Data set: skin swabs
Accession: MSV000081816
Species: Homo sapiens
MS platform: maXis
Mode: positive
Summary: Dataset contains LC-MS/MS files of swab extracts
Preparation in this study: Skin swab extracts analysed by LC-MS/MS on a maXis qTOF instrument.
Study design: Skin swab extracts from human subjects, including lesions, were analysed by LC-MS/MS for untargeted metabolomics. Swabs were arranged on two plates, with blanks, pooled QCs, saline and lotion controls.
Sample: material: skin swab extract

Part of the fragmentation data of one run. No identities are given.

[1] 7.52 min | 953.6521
161.1217 : 78%
207.1753 : 74%
221.0387 : 53%
228.1206 : 100%
239.0511 : 77%
273.2422 : 78%
329.1830 : 53%
427.3372 : 66%
470.9695 : 66%
473.9807 : 58%
485.2417 : 57%
486.2468 : 91%
493.3282 : 62%
510.8365 : 80%
531.4050 : 53%
556.2803 : 63%
560.1415 : 54%
565.3470 : 61%
615.4474 : 61%
637.3713 : 62%
691.1639 : 63%
692.4171 : 59%
868.9871 : 96%
909.6855 : 67%
933.2966 : 69%
949.5931 : 68%
949.7134 : 90%
951.6503 : 93%

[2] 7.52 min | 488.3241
103.0783 : 30%
107.0711 : 19%
121.1005 : 19%
127.1472 : 20%
131.1077 : 34%
160.9846 : 19%
170.0955 : 23%
177.1082 : 21%
189.1170 : 23%
195.1170 : 19%
218.1490 : 29%
220.1788 : 23%
247.1867 : 24%
250.0495 : 28%
259.2277 : 28%
271.0816 : 20%
285.6995 : 26%
320.1206 : 19%
331.2084 : 20%
335.2329 : 19%
344.2869 : 21%
360.0370 : 20%
363.1420 : 19%
485.2807 : 23%
485.3371 : 36%
485.3756 : 28%
486.2532 : 100%
486.2961 : 20%

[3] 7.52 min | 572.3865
87.0794 : 38%
91.0627 : 45%
106.0833 : 36%
107.0665 : 34%
147.1078 : 30%
155.1066 : 34%
161.1238 : 41%
171.1677 : 39%
172.1118 : 49%
175.1364 : 40%
191.1311 : 44%
215.1650 : 29%
229.2168 : 100%
257.2265 : 36%
271.1534 : 34%
279.7085 : 37%
328.2171 : 37%
333.2090 : 36%
359.2086 : 36%
360.7585 : 34%
374.2577 : 37%
387.1747 : 38%
389.3213 : 29%
415.2499 : 33%
435.1909 : 29%
513.2844 : 42%
527.3817 : 32%
569.4023 : 40%

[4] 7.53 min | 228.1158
111.1197 : 86%
153.1270 : 100%

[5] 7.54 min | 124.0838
123.1170 : 8%
124.0380 : 11%
124.0886 : 100%
124.1317 : 10%

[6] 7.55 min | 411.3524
95.0874 : 24%
111.0942 : 27%
121.1020 : 21%
162.1238 : 20%
163.1430 : 34%
165.1201 : 26%
175.1478 : 37%
177.1622 : 35%
187.1503 : 25%
189.1625 : 100%
190.1686 : 33%
198.1248 : 26%
201.1630 : 44%
203.1461 : 23%
203.1841 : 32%
203.2422 : 29%
204.1880 : 22%
207.1760 : 84%
221.1913 : 33%
233.2056 : 22%
245.1876 : 18%
247.2096 : 19%
257.2231 : 22%
259.2416 : 27%
268.2292 : 24%
273.2378 : 22%
393.3460 : 39%
394.4081 : 25%

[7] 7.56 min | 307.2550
95.0911 : 97%
123.1148 : 46%
135.1232 : 100%
164.8768 : 59%
207.1669 : 47%
215.1856 : 98%
246.2288 : 99%
251.1938 : 49%
261.2578 : 58%
291.1971 : 55%

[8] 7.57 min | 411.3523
95.0897 : 26%
107.0817 : 26%
111.1178 : 15%
135.1241 : 17%
147.1181 : 22%
161.1290 : 48%
163.1467 : 26%
165.1615 : 17%
175.1470 : 21%
176.1515 : 15%
177.1649 : 45%
177.1858 : 20%
189.1626 : 72%
203.1812 : 54%
205.1533 : 19%
207.1749 : 100%
207.1979 : 25%
208.1684 : 22%
217.2067 : 13%
231.1950 : 15%
255.2104 : 17%
261.2251 : 18%
273.2240 : 19%
275.0214 : 13%
299.2750 : 23%
315.2761 : 23%
393.3471 : 67%
409.2848 : 13%

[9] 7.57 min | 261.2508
95.0824 : 47%
107.0828 : 10%
109.1064 : 34%
111.1244 : 26%
112.9774 : 15%
127.0704 : 37%
137.1296 : 43%
151.1124 : 31%
151.1459 : 100%
165.1611 : 16%
177.1555 : 49%
179.1123 : 18%
179.1786 : 32%
190.1790 : 32%
191.1774 : 25%
193.1170 : 27%
201.1227 : 15%
205.1916 : 44%
206.1939 : 24%
207.1323 : 51%

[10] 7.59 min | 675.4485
83.9069 : 4%
117.0878 : 4%
133.0868 : 4%
162.0105 : 4%
191.1265 : 3%
205.0704 : 5%
221.1400 : 4%
275.2052 : 3%
283.2588 : 3%
308.2322 : 3%
311.2067 : 3%
353.2197 : 3%
367.2081 : 4%
381.2524 : 3%
411.2451 : 3%
419.2343 : 3%
420.2251 : 7%
468.0547 : 3%
558.7992 : 3%
595.3823 : 3%
645.9489 : 3%
662.5496 : 3%
664.4261 : 4%
672.3432 : 4%
672.4360 : 83%
672.9326 : 100%
673.4430 : 53%
673.9362 : 21%

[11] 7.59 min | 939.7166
162.9065 : 8%
222.1198 : 10%
228.1259 : 18%
331.1709 : 8%
383.3238 : 12%
395.2842 : 8%
442.3873 : 13%
449.0558 : 8%
464.3860 : 10%
469.2751 : 9%
479.3188 : 8%
481.3633 : 100%
481.9443 : 10%
482.3744 : 24%
485.2478 : 42%
497.1956 : 8%
499.4169 : 11%
515.2157 : 9%
522.3920 : 11%
524.3919 : 11%
557.3602 : 13%
590.3990 : 10%
613.1530 : 7%
671.3960 : 8%
807.5234 : 8%
875.0471 : 8%
937.6312 : 11%
939.7274 : 10%

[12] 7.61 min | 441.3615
121.1005 : 81%
123.1174 : 39%
131.0751 : 58%
135.1173 : 87%
147.1165 : 52%
151.0936 : 63%
177.1663 : 70%
189.1654 : 44%
191.1823 : 100%
195.1371 : 69%
203.1816 : 88%
211.1444 : 41%
217.1962 : 44%
218.2005 : 66%
223.1660 : 58%
231.1394 : 46%
245.2296 : 44%
259.2006 : 41%
267.0759 : 39%
271.2465 : 49%
331.2611 : 78%
334.2631 : 54%
361.3291 : 46%
420.2200 : 100%
425.3713 : 56%
438.5160 : 51%
439.3120 : 50%
439.8394 : 41%

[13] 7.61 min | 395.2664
80.9478 : 50%
167.0879 : 58%
179.1789 : 58%
300.7338 : 10%
315.1679 : 60%
353.2770 : 64%
375.2430 : 46%
379.3164 : 100%
390.2096 : 61%
393.2140 : 64%
393.3518 : 95%

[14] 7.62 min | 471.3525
188.1312 : 32%
210.0210 : 48%
228.1308 : 74%
261.1586 : 100%
286.2756 : 40%
287.2092 : 36%
305.1181 : 50%
313.3879 : 12%
361.2285 : 32%
396.3413 : 37%
411.2286 : 60%
412.2155 : 88%
423.9368 : 34%
437.2431 : 15%
441.2689 : 26%
451.1719 : 58%
453.3383 : 53%
455.2861 : 36%
469.2600 : 43%
469.3253 : 14%

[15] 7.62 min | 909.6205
259.1633 : 73%
298.0294 : 43%
303.2112 : 53%
305.2383 : 57%
333.8427 : 69%
383.1465 : 51%
411.2271 : 43%
413.9984 : 61%
436.3195 : 69%
437.3000 : 42%
484.3091 : 46%
497.3541 : 43%
503.3475 : 53%
509.2777 : 53%
529.2834 : 80%
543.2128 : 58%
572.2845 : 44%
608.2646 : 83%
628.4111 : 43%
629.4196 : 54%
637.3965 : 44%
787.7952 : 75%
794.5359 : 47%
905.6510 : 46%
905.7082 : 43%
906.7025 : 49%
907.6023 : 75%
907.6450 : 100%

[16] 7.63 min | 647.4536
89.0601 : 65%
103.0797 : 33%
131.0704 : 64%
133.0878 : 36%
135.1131 : 35%
137.0827 : 37%
140.1191 : 31%
176.0318 : 36%
177.1203 : 39%
215.1190 : 43%
228.1177 : 44%
240.2358 : 39%
298.0225 : 33%
310.1680 : 35%
320.8880 : 32%
331.1826 : 100%
359.2062 : 39%
417.2379 : 37%
455.2788 : 43%
507.3495 : 40%
556.3575 : 32%
602.4241 : 34%
618.3984 : 33%
628.1868 : 32%
639.4415 : 33%
645.3961 : 49%
645.4261 : 38%
645.5030 : 35%

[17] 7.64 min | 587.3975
83.0662 : 42%
89.0616 : 76%
101.0888 : 49%
115.0762 : 35%
134.0898 : 35%
139.1516 : 49%
147.1068 : 56%
169.2021 : 46%
171.1776 : 43%
177.1133 : 67%
191.1272 : 78%
199.1189 : 51%
233.1734 : 61%
265.1664 : 35%
277.1379 : 36%
282.0273 : 43%
283.1067 : 38%
285.1226 : 47%
395.2792 : 38%
425.2757 : 41%
469.2090 : 40%
529.2731 : 98%
567.4456 : 47%
583.9167 : 41%
584.3753 : 66%
584.4117 : 59%
584.8708 : 70%
585.3999 : 100%

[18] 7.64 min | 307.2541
123.1088 : 45%
131.0842 : 33%
133.1001 : 49%
161.1315 : 37%
173.1019 : 100%
205.1558 : 46%
233.9871 : 38%
239.1151 : 49%
251.2015 : 42%
261.3071 : 17%
261.8579 : 22%
271.2344 : 22%
289.1915 : 47%

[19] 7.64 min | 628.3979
89.0603 : 6%
90.0573 : 3%
99.1140 : 3%
115.0746 : 3%
131.1067 : 4%
133.0867 : 6%
172.0994 : 3%
191.1264 : 3%
205.1321 : 3%
210.1134 : 3%
228.1137 : 3%
243.1234 : 3%
273.1490 : 3%
275.2031 : 3%
283.2602 : 4%
285.0084 : 3%
294.2223 : 4%
427.3462 : 3%
565.3563 : 3%
583.3907 : 3%
613.3498 : 3%
617.4130 : 10%
625.4064 : 3%
625.9352 : 17%
626.4377 : 8%
626.5005 : 7%
626.5355 : 4%
628.4072 : 100%

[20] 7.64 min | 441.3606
93.0797 : 22%
109.1013 : 17%
127.1112 : 20%
133.1007 : 37%
137.1328 : 16%
147.1147 : 37%
149.1323 : 16%
175.1490 : 16%
179.1463 : 19%
189.1663 : 33%
191.1057 : 16%
191.1799 : 96%
192.1815 : 17%
203.1880 : 26%
206.1433 : 17%
207.1754 : 15%
207.2100 : 15%
218.2007 : 15%
221.1456 : 17%
221.2000 : 18%
237.1781 : 19%
275.1597 : 24%
391.3409 : 20%
401.2045 : 15%
420.1915 : 16%
421.3431 : 18%
425.3754 : 100%
439.3529 : 28%

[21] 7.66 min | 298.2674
83.0860 : 6%
85.1020 : 3%
97.0986 : 10%
101.0621 : 4%
111.1184 : 4%
137.1344 : 3%
145.1155 : 5%
149.1561 : 5%
152.1527 : 3%
169.1808 : 4%
179.1752 : 5%
183.2037 : 6%
201.1845 : 4%
232.1633 : 3%
237.2229 : 5%
239.2360 : 40%
240.2455 : 6%
241.2431 : 3%
249.9708 : 3%
256.9230 : 5%
257.2482 : 100%
257.2927 : 4%
258.2489 : 16%
275.2569 : 12%
280.2321 : 3%
281.2385 : 4%
282.2747 : 5%
298.2672 : 21%

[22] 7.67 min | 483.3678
101.0695 : 12%
135.1226 : 14%
177.1172 : 13%
184.8900 : 11%
195.1219 : 46%
211.2415 : 10%
229.2123 : 14%
243.0501 : 12%
249.1627 : 14%
267.2087 : 8%
294.1787 : 15%
311.2027 : 16%
359.1342 : 11%
375.2895 : 13%
395.2912 : 13%
405.3555 : 100%
406.3653 : 13%
422.3390 : 9%
424.3941 : 15%
434.3372 : 12%
457.2957 : 9%
478.5137 : 8%
480.3373 : 10%
480.5456 : 16%
480.8171 : 15%
481.3721 : 44%
481.5369 : 23%
481.8193 : 12%

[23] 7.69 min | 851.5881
117.0911 : 54%
282.8654 : 43%
304.0757 : 49%
316.1781 : 48%
428.2196 : 42%
431.9296 : 48%
460.9816 : 45%
463.2622 : 44%
473.0574 : 59%
489.3056 : 39%
499.3502 : 50%
500.3563 : 48%
549.2966 : 41%
563.9653 : 42%
619.3842 : 41%
724.4176 : 50%
737.6179 : 56%
807.9965 : 100%
808.9311 : 48%
808.9769 : 100%
809.9962 : 37%
847.6571 : 69%
849.2205 : 37%
849.4421 : 54%
849.5300 : 79%
849.5885 : 64%
849.6607 : 41%
850.0806 : 69%

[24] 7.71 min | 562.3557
89.0667 : 12%
99.0808 : 12%
99.1150 : 13%
117.0959 : 9%
177.1081 : 25%
178.1092 : 10%
201.1079 : 12%
207.0960 : 9%
219.1097 : 10%
221.1418 : 12%
234.0667 : 9%
235.1604 : 14%
254.1502 : 13%
278.1448 : 13%
312.2055 : 9%
333.1840 : 14%
364.1891 : 12%
375.1913 : 11%
504.3200 : 13%
552.3743 : 10%
558.4148 : 10%
559.1292 : 65%
559.4132 : 67%
559.8940 : 9%
560.1345 : 100%
560.2031 : 12%
560.3509 : 12%
560.4130 : 27%

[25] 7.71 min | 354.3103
99.0625 : 14%
101.0408 : 4%
113.0774 : 9%
117.0749 : 5%
129.0786 : 4%
131.0889 : 9%
135.0833 : 7%
140.0844 : 4%
141.1059 : 3%
149.1073 : 5%
154.0099 : 4%
168.1268 : 6%
173.1419 : 3%
184.1169 : 4%
214.2123 : 6%
260.0083 : 4%
295.2814 : 10%
312.2419 : 4%
313.2904 : 27%
331.2001 : 5%
331.3046 : 100%
331.3447 : 5%
332.3015 : 14%
336.2832 : 5%
338.3208 : 5%
349.3105 : 3%
350.4136 : 3%
352.3871 : 4%

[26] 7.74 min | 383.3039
111.1179 : 25%
169.0156 : 23%
190.9966 : 24%
218.1839 : 8%
260.2434 : 18%
283.1075 : 16%
338.3420 : 100%
339.3596 : 21%
341.1409 : 19%
341.3269 : 27%
359.7859 : 16%
367.3228 : 24%
369.2396 : 28%
381.3316 : 17%
381.4328 : 14%

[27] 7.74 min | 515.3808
89.0599 : 100%
105.0823 : 35%
133.0868 : 84%
191.1285 : 37%
191.2119 : 38%
219.1622 : 41%
227.1306 : 34%
269.2852 : 40%
270.2812 : 37%
289.1641 : 51%
296.0742 : 40%
333.1881 : 46%
338.2196 : 49%
344.2549 : 38%
344.7471 : 53%
375.1989 : 45%
393.2568 : 60%
401.2459 : 41%
409.1973 : 38%
419.3234 : 38%
435.3893 : 35%
462.2918 : 44%
481.2546 : 38%
503.2951 : 35%
506.3524 : 40%
507.3499 : 94%
507.8587 : 51%
513.3676 : 60%

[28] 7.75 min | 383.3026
139.1476 : 11%
201.2289 : 15%
215.0274 : 9%
280.1316 : 9%
338.3434 : 100%
339.2042 : 8%
340.1820 : 10%
341.1942 : 18%
354.7387 : 14%
363.8236 : 9%
381.2805 : 17%
381.3329 : 11%
381.4303 : 13%

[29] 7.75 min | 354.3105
77.0068 : 18%
99.0602 : 5%
101.0435 : 13%
102.0401 : 12%
111.0438 : 6%
113.0813 : 9%
127.0911 : 8%
129.0701 : 5%
141.1635 : 8%
155.1021 : 5%
162.0964 : 6%
170.8534 : 6%
245.1884 : 8%
263.2363 : 7%
295.2843 : 6%
313.2961 : 16%
314.0385 : 5%
314.3041 : 16%
315.2975 : 7%
317.0383 : 5%
331.3019 : 100%
331.3539 : 7%
331.3799 : 8%
331.8611 : 5%
332.3068 : 26%
333.2993 : 5%
336.2860 : 4%
349.3152 : 7%

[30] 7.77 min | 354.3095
75.0250 : 5%
99.0653 : 9%
101.0474 : 8%
113.0784 : 8%
113.0877 : 8%
117.0752 : 11%
131.0900 : 12%
228.1062 : 6%
234.9794 : 7%
295.2751 : 9%
296.2771 : 7%
305.2777 : 6%
308.2295 : 4%
310.3348 : 6%
313.2630 : 6%
313.2911 : 51%
314.2885 : 10%
314.3069 : 11%
330.8787 : 5%
331.2992 : 100%
332.3014 : 9%
333.2986 : 10%
336.3048 : 6%
350.3157 : 4%
352.2776 : 6%
352.3535 : 19%

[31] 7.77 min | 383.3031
125.1295 : 21%
183.1116 : 73%
210.0086 : 47%
210.8812 : 49%
227.0305 : 57%
239.1908 : 22%
258.0789 : 33%
312.8394 : 21%
321.3108 : 9%
324.2934 : 37%
327.0013 : 33%
338.3482 : 100%
340.1921 : 13%
341.1775 : 72%
343.2086 : 49%
343.8051 : 20%
349.2044 : 36%
355.3849 : 32%
360.1921 : 34%
361.1814 : 39%
381.3257 : 44%

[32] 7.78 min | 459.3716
109.1030 : 50%
121.0990 : 35%
123.1156 : 40%
125.1006 : 45%
126.0971 : 33%
127.1171 : 37%
135.1189 : 28%
143.1080 : 100%
161.1277 : 27%
173.1400 : 41%
187.1445 : 41%
189.1626 : 58%
201.1602 : 32%
213.0101 : 40%
217.2007 : 53%
221.1919 : 42%
227.1882 : 42%
279.2319 : 54%
296.1812 : 43%
305.2510 : 29%
309.1968 : 38%
351.2154 : 47%
423.3611 : 61%
424.3770 : 52%
434.8617 : 27%
441.3674 : 75%
442.3665 : 42%
443.3495 : 38%

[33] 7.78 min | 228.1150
89.0576 : 49%
125.1366 : 100%
226.2238 : 37%

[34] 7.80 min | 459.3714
115.0765 : 50%
133.0895 : 100%
140.0710 : 48%
143.1085 : 95%
147.1178 : 37%
149.1274 : 71%
153.1258 : 54%
157.1132 : 60%
177.1628 : 99%
203.1816 : 48%
205.1484 : 69%
215.1804 : 55%
225.7932 : 37%
228.1236 : 52%
231.1633 : 44%
232.2160 : 52%
237.2193 : 52%
293.2238 : 58%
327.2612 : 43%
351.2906 : 44%
378.1533 : 43%
409.3394 : 39%
423.3739 : 55%
424.3720 : 83%
442.3654 : 42%
457.2402 : 84%
457.3157 : 52%
457.3381 : 54%

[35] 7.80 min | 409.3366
81.0683 : 38%
109.0988 : 30%
121.1012 : 87%
122.1052 : 31%
133.1047 : 30%
137.1327 : 31%
146.0162 : 27%
156.0726 : 28%
163.1527 : 31%
175.1454 : 100%
177.1590 : 30%
185.1297 : 43%
187.1528 : 40%
189.1588 : 48%
191.1844 : 62%
203.1572 : 30%
203.1774 : 40%
205.1561 : 49%
217.1952 : 34%
219.1738 : 43%
229.1895 : 37%
239.0396 : 30%
241.1955 : 43%
313.2456 : 32%
314.2533 : 30%
340.2613 : 32%
391.3417 : 30%
392.3308 : 31%

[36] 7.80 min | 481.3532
155.0924 : 71%
191.1234 : 100%
209.1981 : 76%
213.1784 : 58%
217.1906 : 45%
221.0298 : 83%
227.9327 : 53%
229.1981 : 37%
255.0509 : 82%
270.2387 : 41%
286.2696 : 83%
298.0367 : 62%
322.7977 : 42%
355.0679 : 36%
365.2493 : 55%
367.2801 : 41%
377.2079 : 55%
385.3510 : 67%
403.0096 : 49%
405.3531 : 46%
423.3667 : 80%
424.3615 : 58%
425.3332 : 58%
442.3985 : 69%
443.2234 : 64%
452.3055 : 73%
479.2444 : 73%
479.3465 : 43%

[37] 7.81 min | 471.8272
87.0460 : 79%
89.0602 : 77%
185.1894 : 64%
189.1646 : 100%
191.1426 : 10%
201.1601 : 71%
216.1879 : 57%
216.9249 : 58%
243.2025 : 79%
247.0968 : 80%
249.1575 : 52%
287.1645 : 60%
297.2520 : 58%
315.1638 : 18%
392.3356 : 55%
393.2058 : 78%
411.3411 : 87%
421.3459 : 52%
428.3465 : 17%
453.3505 : 40%
468.3250 : 42%
469.3634 : 39%

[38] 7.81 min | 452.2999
101.0586 : 48%
101.0949 : 35%
102.9104 : 26%
103.0703 : 16%
232.1299 : 32%
240.2386 : 23%
263.1822 : 100%
267.1758 : 38%
289.0992 : 43%
314.0112 : 49%
320.9927 : 37%
336.9978 : 27%
358.3359 : 38%
371.1833 : 45%
379.2798 : 30%
383.2571 : 40%
387.7383 : 34%
393.1945 : 59%
409.3483 : 35%
415.2495 : 29%
417.2213 : 21%
441.8100 : 51%
449.3474 : 27%
450.2690 : 32%

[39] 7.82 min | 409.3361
109.1003 : 20%
119.0884 : 30%
131.0865 : 18%
149.1325 : 27%
159.1131 : 24%
161.1353 : 31%
163.1512 : 37%
175.1470 : 100%
177.1288 : 28%
177.1655 : 33%
187.1433 : 28%
189.1628 : 27%
191.1382 : 18%
203.1754 : 54%
205.1742 : 18%
205.1948 : 35%
206.1694 : 17%
208.1700 : 17%
225.7876 : 17%
229.1984 : 17%
231.2064 : 26%
241.1969 : 46%
245.1920 : 42%
261.2177 : 17%
264.2589 : 23%
309.1421 : 17%
313.2511 : 40%
391.3300 : 27%

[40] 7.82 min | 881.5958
228.1184 : 49%
279.9693 : 75%
378.2682 : 68%
417.2961 : 54%
516.8387 : 100%
540.6954 : 64%
569.1675 : 58%
569.3217 : 82%
617.3195 : 65%
630.4680 : 62%
638.0018 : 70%
663.9398 : 98%
675.3940 : 47%
705.3699 : 79%
711.2877 : 59%
714.9518 : 87%
780.5364 : 47%
781.5352 : 55%
795.5444 : 73%
812.5455 : 64%
826.3926 : 62%
843.2995 : 58%
856.9014 : 58%
877.6427 : 74%
879.6049 : 78%
879.6731 : 75%
879.9383 : 48%
880.0834 : 99%

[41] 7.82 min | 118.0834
117.0690 : 10%
118.0862 : 100%
118.1410 : 14%

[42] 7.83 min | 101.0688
83.0877 : 29%
91.5043 : 45%
101.0722 : 100%

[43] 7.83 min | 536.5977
98.9815 : 60%
177.1081 : 30%
219.1642 : 43%
227.8133 : 46%
229.1926 : 34%
234.0349 : 42%
250.1868 : 39%
257.1961 : 44%
272.1547 : 36%
273.7904 : 53%
282.2957 : 55%
284.3441 : 45%
287.8206 : 42%
317.2055 : 47%
319.2213 : 42%
322.1577 : 39%
325.1866 : 63%
339.3459 : 41%
370.7372 : 56%
377.3200 : 40%
386.2040 : 40%
397.8650 : 44%
416.9207 : 34%
498.1784 : 37%
515.4904 : 33%
517.7852 : 32%
533.3880 : 100%
534.3756 : 50%

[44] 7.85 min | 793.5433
133.0836 : 30%
259.2451 : 25%
267.2095 : 21%
268.7749 : 27%
283.1130 : 32%
324.1956 : 23%
351.7186 : 27%
359.0593 : 27%
381.3046 : 21%
422.2896 : 24%
427.2951 : 25%
467.3820 : 26%
499.1391 : 22%
526.3171 : 21%
591.1199 : 25%
651.5057 : 22%
661.3735 : 26%
673.4824 : 100%
685.9188 : 38%
705.9016 : 21%
708.7484 : 28%
716.9658 : 34%
753.5125 : 29%
787.4146 : 22%
790.5382 : 35%
790.6019 : 52%
791.5470 : 49%
792.0093 : 44%

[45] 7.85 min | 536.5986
80.9446 : 33%
121.1000 : 38%
138.0623 : 35%
153.0679 : 41%
167.1850 : 23%
211.1108 : 32%
233.1660 : 22%
235.1606 : 43%
242.1490 : 18%
273.2472 : 26%
280.2097 : 45%
282.2802 : 37%
284.3269 : 34%
287.2595 : 29%
297.1266 : 21%
357.7921 : 26%
381.2842 : 18%
387.2080 : 20%
417.1985 : 37%
439.3495 : 36%
453.3202 : 25%
469.3132 : 28%
469.3479 : 28%
469.7919 : 31%
480.3247 : 36%
533.3259 : 20%
533.3773 : 70%
534.3915 : 100%

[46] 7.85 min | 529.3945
126.0639 : 39%
144.0829 : 74%
177.1253 : 64%
196.8655 : 31%
227.1143 : 55%
227.1328 : 58%
228.1270 : 32%
254.2416 : 30%
261.2190 : 36%
318.1903 : 38%
325.2673 : 36%
383.2567 : 48%
395.3021 : 23%
409.8208 : 33%
427.3947 : 38%
445.1199 : 26%
450.2170 : 44%
460.2564 : 35%
465.3338 : 26%
471.2235 : 23%
487.3072 : 39%
487.7397 : 31%
503.0818 : 24%
509.0019 : 38%
512.4039 : 43%
521.3658 : 57%
526.3443 : 30%
527.4026 : 100%

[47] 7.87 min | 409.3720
87.0603 : 17%
95.0880 : 21%
109.1066 : 39%
121.0987 : 22%
123.1153 : 36%
124.1195 : 13%
135.1138 : 33%
137.1393 : 21%
149.1363 : 17%
151.1460 : 23%
162.1413 : 13%
164.1530 : 14%
178.1692 : 20%
191.1803 : 100%
203.1778 : 49%
205.1923 : 54%
217.1959 : 40%
219.2138 : 25%
231.2097 : 14%
242.2047 : 13%
243.2095 : 27%
247.2424 : 13%
257.2303 : 24%
258.2419 : 16%
271.2401 : 29%
273.2586 : 12%
300.2758 : 14%
367.3315 : 13%

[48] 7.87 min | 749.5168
117.0937 : 32%
177.1113 : 36%
184.0699 : 26%
185.1893 : 28%
189.1471 : 27%
193.1191 : 24%
208.8874 : 26%
222.1406 : 29%
234.1920 : 36%
303.2306 : 56%
304.2479 : 27%
374.0625 : 24%
390.1770 : 31%
442.3492 : 28%
446.2215 : 24%
481.3648 : 34%
525.2761 : 27%
558.9827 : 28%
623.0296 : 24%
629.4558 : 100%
647.4426 : 29%
663.1310 : 38%
669.5027 : 29%
670.5388 : 27%
745.5793 : 50%
746.4623 : 23%
746.6061 : 37%
747.5157 : 73%

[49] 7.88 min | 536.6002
101.0938 : 20%
112.0849 : 13%
113.0994 : 26%
146.0995 : 26%
215.2015 : 18%
223.1542 : 18%
230.2241 : 16%
257.2400 : 26%
282.2784 : 17%
284.3348 : 19%
298.3453 : 18%
299.3042 : 16%
307.2189 : 18%
316.9119 : 15%
329.0895 : 13%
371.1323 : 21%
381.3485 : 17%
431.0748 : 18%
444.2952 : 21%
453.2079 : 15%
481.3623 : 26%
486.3321 : 16%
490.2565 : 14%
497.3539 : 24%
529.6071 : 19%
532.2040 : 18%
533.3815 : 100%
534.3889 : 77%

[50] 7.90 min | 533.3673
103.0818 : 38%
135.1120 : 43%
184.1073 : 61%
228.1207 : 33%
229.2120 : 35%
231.1644 : 45%
231.2318 : 23%
243.1699 : 44%
249.1807 : 48%
263.1858 : 35%
271.1521 : 31%
282.2775 : 31%
284.3286 : 49%
313.1964 : 43%
314.2013 : 25%
315.1838 : 30%
366.2581 : 51%
387.2324 : 38%
433.2615 : 28%
436.2073 : 42%
461.2769 : 32%
464.4036 : 35%
482.2115 : 29%
489.0385 : 29%
516.8494 : 36%
530.4164 : 100%
530.8732 : 30%
531.4232 : 36%

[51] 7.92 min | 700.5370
133.0887 : 100%
145.1210 : 27%
165.1644 : 29%
192.9794 : 25%
197.1151 : 31%
230.2205 : 24%
284.0326 : 26%
299.0623 : 36%
302.8541 : 24%
332.1977 : 24%
355.1851 : 24%
359.0361 : 20%
360.7552 : 20%
370.7391 : 24%
405.8854 : 30%
411.3097 : 36%
528.4138 : 29%
529.3517 : 22%
549.3243 : 28%
572.3839 : 20%
603.4113 : 21%
610.8030 : 20%
612.3486 : 26%
636.5096 : 22%
683.5269 : 29%
696.9568 : 34%
698.4647 : 33%
698.9487 : 28%
